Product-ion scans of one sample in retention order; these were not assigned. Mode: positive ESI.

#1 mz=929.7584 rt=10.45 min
m/z (Th): 612.883, 613.892, 614.896, 615.899, 918.352, 919.355, 929.759
int: 6, 68, 70, 4, 4, 19, 100

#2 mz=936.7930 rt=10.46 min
m/z (Th): 264.267, 589.522, 613.892, 614.622, 614.900, 647.504, 918.862, 919.356, 929.754, 929.831, 932.771, 932.862, 936.802
int: 5, 5, 6, 7, 3, 2, 30, 4, 100, 18, 28, 21, 27

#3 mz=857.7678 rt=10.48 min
m/z (Th): 147.116, 161.132, 259.245, 287.275, 367.336, 369.352, 575.501, 577.510, 601.518, 603.527, 688.525, 688.603, 839.742, 857.759
int: 2, 3, 2, 3, 32, 100, 6, 3, 22, 6, 4, 19, 6, 85

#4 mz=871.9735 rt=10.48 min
m/z (Th): 367.335, 369.350, 527.477, 575.497, 575.530, 577.523, 599.504, 601.520, 617.514, 688.587, 688.612, 839.742, 839.764, 857.764
int: 8, 29, 4, 11, 2, 6, 4, 27, 3, 2, 8, 3, 4, 100

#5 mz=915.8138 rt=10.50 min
m/z (Th): 59.062, 577.517, 599.503, 601.517, 603.533, 610.872, 611.880, 612.886, 613.892, 614.897, 627.534, 883.775, 915.812
int: 2, 5, 4, 35, 25, 17, 100, 85, 29, 3, 5, 3, 30

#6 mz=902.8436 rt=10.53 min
m/z (Th): 577.518, 578.524, 579.528, 600.509, 601.519, 602.524, 603.528, 604.540, 605.543, 628.541, 629.545, 836.770, 867.774, 885.786
int: 12, 15, 14, 10, 36, 81, 100, 54, 57, 13, 20, 5, 6, 43

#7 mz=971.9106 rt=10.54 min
m/z (Th): 88.113, 89.117, 609.867, 905.758, 906.768, 911.312, 911.785, 967.780, 968.752
int: 100, 8, 3, 60, 4, 11, 2, 3, 3

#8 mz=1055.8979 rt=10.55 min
m/z (Th): 477.264, 533.327, 627.536, 653.550, 679.565, 681.584, 703.567, 757.615, 785.610, 971.881, 984.895, 985.822, 1002.849, 1055.911
int: 4, 4, 7, 6, 4, 4, 6, 15, 52, 7, 10, 9, 100, 54

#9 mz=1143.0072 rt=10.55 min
m/z (Th): 88.113, 421.205, 477.266, 533.331, 703.573, 757.610, 785.610, 971.884, 984.901, 985.826, 1002.852, 1055.911, 1056.302, 1143.007
int: 3, 5, 7, 10, 2, 21, 76, 3, 5, 3, 33, 79, 4, 100

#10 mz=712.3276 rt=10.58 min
m/z (Th): 159.116, 161.133, 175.148, 255.209, 257.226, 283.242, 297.255, 311.273, 369.354, 381.351, 383.365, 697.582, 702.615
int: 2, 3, 3, 4, 4, 3, 3, 5, 12, 100, 5, 26, 26

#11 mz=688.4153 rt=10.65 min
m/z (Th): 243.212, 305.249, 369.350, 385.307, 386.384, 397.311, 603.534, 673.592
int: 2, 3, 23, 4, 2, 5, 69, 100

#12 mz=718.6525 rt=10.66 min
m/z (Th): 327.230, 369.353, 370.358, 371.358, 580.541, 603.534, 673.591, 695.576, 718.653
int: 7, 4, 5, 4, 3, 6, 12, 100, 17

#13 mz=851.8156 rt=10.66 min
m/z (Th): 551.504, 552.509, 577.521, 578.525, 695.573, 718.649
int: 18, 36, 43, 100, 8, 2

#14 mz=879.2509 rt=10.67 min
m/z (Th): 576.507, 577.519, 578.524, 579.527, 580.530, 581.541, 603.535, 604.539, 605.543, 606.546, 855.741, 861.781
int: 2, 24, 82, 100, 22, 2, 9, 44, 62, 15, 5, 3

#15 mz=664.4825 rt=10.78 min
m/z (Th): 102.132, 147.116, 217.193, 219.213, 243.213, 257.224, 287.264, 341.320, 369.352, 495.263, 518.822, 552.332, 577.419, 608.370
int: 18, 5, 9, 4, 4, 14, 9, 5, 100, 14, 3, 27, 14, 9

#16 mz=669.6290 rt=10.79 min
m/z (Th): 147.116, 148.120, 161.131, 162.135, 244.214, 369.353, 370.355, 371.360, 372.362, 669.630
int: 2, 2, 3, 2, 2, 23, 80, 100, 44, 62

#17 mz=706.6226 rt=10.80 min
m/z (Th): 147.116, 161.132, 369.351, 370.355, 371.358, 372.362, 383.368, 384.371, 385.375, 669.627, 689.618
int: 2, 2, 3, 9, 11, 5, 41, 100, 63, 9, 3

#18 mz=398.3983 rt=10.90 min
m/z (Th): 135.118, 147.115, 149.022, 149.131, 161.131, 162.134, 167.033, 191.070, 244.213, 279.160, 383.368, 391.284
int: 3, 4, 100, 2, 4, 4, 8, 2, 3, 8, 11, 18

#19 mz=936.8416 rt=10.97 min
m/z (Th): 88.113, 253.252, 579.534, 591.572, 637.557, 866.821, 919.813
int: 29, 2, 100, 10, 2, 4, 3

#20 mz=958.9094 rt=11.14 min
m/z (Th): 575.500, 601.518, 603.533, 629.549, 631.564, 633.580, 635.595, 657.581, 659.596, 661.612, 685.611, 932.863, 941.850, 955.808
int: 10, 45, 31, 13, 31, 14, 3, 6, 100, 57, 8, 13, 13, 3

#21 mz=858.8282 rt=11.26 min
m/z (Th): 369.352, 370.356, 551.500, 559.545, 561.559, 565.556, 585.565, 695.575, 838.629, 838.769, 838.822, 841.802, 843.778, 858.828
int: 5, 3, 4, 27, 33, 32, 3, 8, 4, 11, 8, 5, 100, 63

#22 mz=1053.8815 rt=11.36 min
m/z (Th): 419.184, 599.500, 601.519, 619.605, 643.604, 645.616, 647.635, 755.598, 779.658, 801.604, 921.824, 925.860, 942.880, 1053.881
int: 4, 4, 5, 4, 23, 52, 3, 4, 5, 7, 42, 14, 67, 100

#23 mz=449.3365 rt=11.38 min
m/z (Th): 59.062, 289.292, 307.301, 319.224, 375.289, 385.343, 417.362, 417.370, 427.362, 445.233, 445.276, 445.369, 447.132, 449.338
int: 95, 6, 10, 6, 5, 5, 8, 7, 22, 35, 22, 100, 7, 85

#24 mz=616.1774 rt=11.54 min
m/z (Th): 102.126, 175.130, 349.257, 455.363, 557.162, 557.195, 599.435, 616.175
int: 1, 1, 1, 1, 12, 2, 1, 100

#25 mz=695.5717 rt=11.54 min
m/z (Th): 327.231, 557.166, 580.536, 616.176, 616.471, 634.174, 676.237, 695.574
int: 8, 9, 24, 54, 6, 1, 6, 100

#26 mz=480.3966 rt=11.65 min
m/z (Th): 88.112, 89.115, 90.119, 177.092, 299.065, 390.982, 400.311, 408.992, 414.268, 420.089, 445.362, 463.384, 463.433, 480.394
int: 100, 41, 3, 3, 2, 3, 4, 4, 6, 3, 6, 8, 3, 81

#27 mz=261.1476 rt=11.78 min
m/z (Th): 98.974, 116.985, 134.994, 140.000, 158.009, 159.014, 176.022, 177.045, 178.047, 195.017, 195.053, 196.058, 219.070, 242.972
int: 100, 30, 33, 42, 54, 71, 36, 49, 49, 75, 31, 43, 65, 34

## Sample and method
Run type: pooled QC
Data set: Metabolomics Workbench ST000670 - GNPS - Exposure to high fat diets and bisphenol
